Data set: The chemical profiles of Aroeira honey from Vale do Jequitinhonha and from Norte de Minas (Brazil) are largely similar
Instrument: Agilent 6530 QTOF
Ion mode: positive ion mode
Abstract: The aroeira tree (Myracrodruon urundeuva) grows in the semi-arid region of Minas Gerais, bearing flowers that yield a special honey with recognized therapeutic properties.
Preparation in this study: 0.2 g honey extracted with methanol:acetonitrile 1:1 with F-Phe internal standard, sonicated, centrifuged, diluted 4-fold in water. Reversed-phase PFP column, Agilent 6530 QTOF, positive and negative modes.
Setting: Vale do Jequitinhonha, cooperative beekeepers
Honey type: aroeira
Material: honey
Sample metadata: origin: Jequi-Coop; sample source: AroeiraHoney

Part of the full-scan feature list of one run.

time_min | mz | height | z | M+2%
11.89 | 221.113 | 9.3e2 | - | -
11.89 | 161.059 | 2.3e3 | - | -
11.89 | 151.078 | 1.2e3 | - | -
11.89 | 217.104 | 1.2e3 | - | -
11.90 | 253.140 | 3.5e3 | - | -
11.90 | 365.111 | 2.5e3 | - | -
11.90 | 110.069 | 1.1e3 | - | -
11.90 | 116.975 | 1.1e3 | - | -
11.90 | 235.093 | 9.6e2 | - | -
11.90 | 245.099 | 9.4e2 | - | -
11.91 | 279.062 | 1.9e3 | - | -
11.91 | 405.106 | 1.8e3 | - | -
11.91 | 391.284 | 1.7e3 | - | -
11.91 | 228.101 | 1.6e3 | - | -
11.91 | 245.074 | 1.4e3 | - | -
11.91 | 201.015 | 1.3e3 | - | -
11.91 | 421.072 | 1.2e3 | - | -
11.91 | 124.991 | 1.0e3 | - | -
11.92 | 213.147 | 3.3e3 | - | -
11.92 | 223.094 | 1.9e3 | - | -
11.92 | 136.077 | 1.1e3 | - | -
11.92 | 133.063 | 1.0e3 | - | -
11.92 | 419.316 | 9.5e2 | - | -
11.93 | 337.118 | 2.8e3 | - | -
11.93 | 368.065 | 1.3e3 | - | -
11.93 | 274.085 | 1.2e3 | - | -
11.93 | 133.048 | 1.1e3 | - | -
11.93 | 122.131 | 1.0e3 | - | -
11.93 | 102.090 | 9.5e2 | - | -
11.94 | 369.060 | 2.1e3 | - | -
11.94 | 383.160 | 1.1e3 | - | -
11.94 | 427.094 | 9.4e2 | - | -
11.94 | 525.260 | 2.6e3 | 1 | -
11.94 | 331.105 | 1.8e3 | - | -
11.94 | 441.175 | 1.4e3 | - | -
11.94 | 119.085 | 1.3e3 | - | -
11.94 | 427.140 | 1.2e3 | - | -
11.94 | 339.134 | 1.2e3 | - | -
11.94 | 133.097 | 9.3e2 | - | -
11.95 | 158.153 | 4.0e3 | - | -
11.95 | 249.109 | 3.1e3 | - | -
11.95 | 405.245 | 2.5e3 | - | -
11.95 | 348.085 | 1.9e3 | - | -
11.95 | 247.130 | 1.6e3 | - | -
11.95 | 363.168 | 1.3e3 | - | -
11.95 | 233.075 | 9.9e2 | - | -
11.95 | 261.042 | 9.8e2 | - | -
11.96 | 376.198 | 2.6e3 | - | -
11.96 | 209.082 | 1.9e3 | - | -
11.96 | 331.109 | 1.9e3 | - | -
11.96 | 325.123 | 1.7e3 | - | -
11.96 | 396.185 | 1.5e3 | - | -
11.97 | 315.151 | 4.0e3 | 1 | -
11.97 | 287.124 | 2.2e3 | - | -
11.97 | 181.084 | 2.1e3 | - | -
11.97 | 349.099 | 1.9e3 | - | -
11.97 | 207.101 | 1.4e3 | - | -
11.97 | 163.073 | 1.4e3 | - | -
11.97 | 396.178 | 1.3e3 | - | -
11.97 | 209.046 | 1.2e3 | - | -
11.97 | 179.071 | 1.1e3 | - | -
11.97 | 429.137 | 1.1e3 | - | -
11.97 | 146.061 | 1.1e3 | - | -
11.97 | 287.150 | 1.1e3 | - | -
11.97 | 457.188 | 9.6e2 | - | -
11.97 | 306.129 | 9.3e2 | - | -
11.98 | 176.985 | 1.7e3 | - | -
11.98 | 220.112 | 1.6e3 | - | -
11.98 | 201.122 | 1.6e3 | - | -
11.98 | 130.065 | 1.5e3 | - | -
11.98 | 351.137 | 1.3e3 | - | -
11.98 | 289.129 | 1.3e3 | - | -
11.98 | 281.171 | 1.1e3 | - | -
11.98 | 273.093 | 9.5e2 | - | -
11.99 | 257.116 | 2.8e3 | - | -
11.99 | 149.058 | 2.7e3 | - | -
11.99 | 449.790 | 2.2e3 | 1 | -
11.99 | 455.181 | 1.8e3 | - | -
11.99 | 267.154 | 1.3e3 | - | -
11.99 | 271.117 | 1.3e3 | - | -
11.99 | 151.110 | 1.1e3 | - | -
11.99 | 261.135 | 9.5e2 | - | -
11.99 | 175.117 | 9.5e2 | - | -
12.00 | 297.110 | 3.7e3 | 1 | -
12.00 | 123.098 | 3.4e3 | - | -
12.00 | 450.243 | 3.1e3 | 2 | -
12.00 | 305.129 | 3.1e3 | - | -
12.00 | 232.133 | 2.5e3 | - | -
12.00 | 251.162 | 1.8e3 | - | -
12.00 | 153.090 | 1.6e3 | - | -
12.00 | 313.177 | 1.4e3 | - | -
12.00 | 476.216 | 1.1e3 | - | -
12.00 | 417.196 | 1.1e3 | - | -
12.00 | 311.107 | 9.8e2 | - | -
12.00 | 349.184 | 9.2e2 | - | -
12.00 | 313.126 | 2.8e3 | 1 | -
12.00 | 365.115 | 1.4e3 | - | -
12.00 | 162.111 | 1.2e3 | - | -
12.00 | 299.157 | 1.2e3 | - | -
12.00 | 393.142 | 1.0e3 | - | -
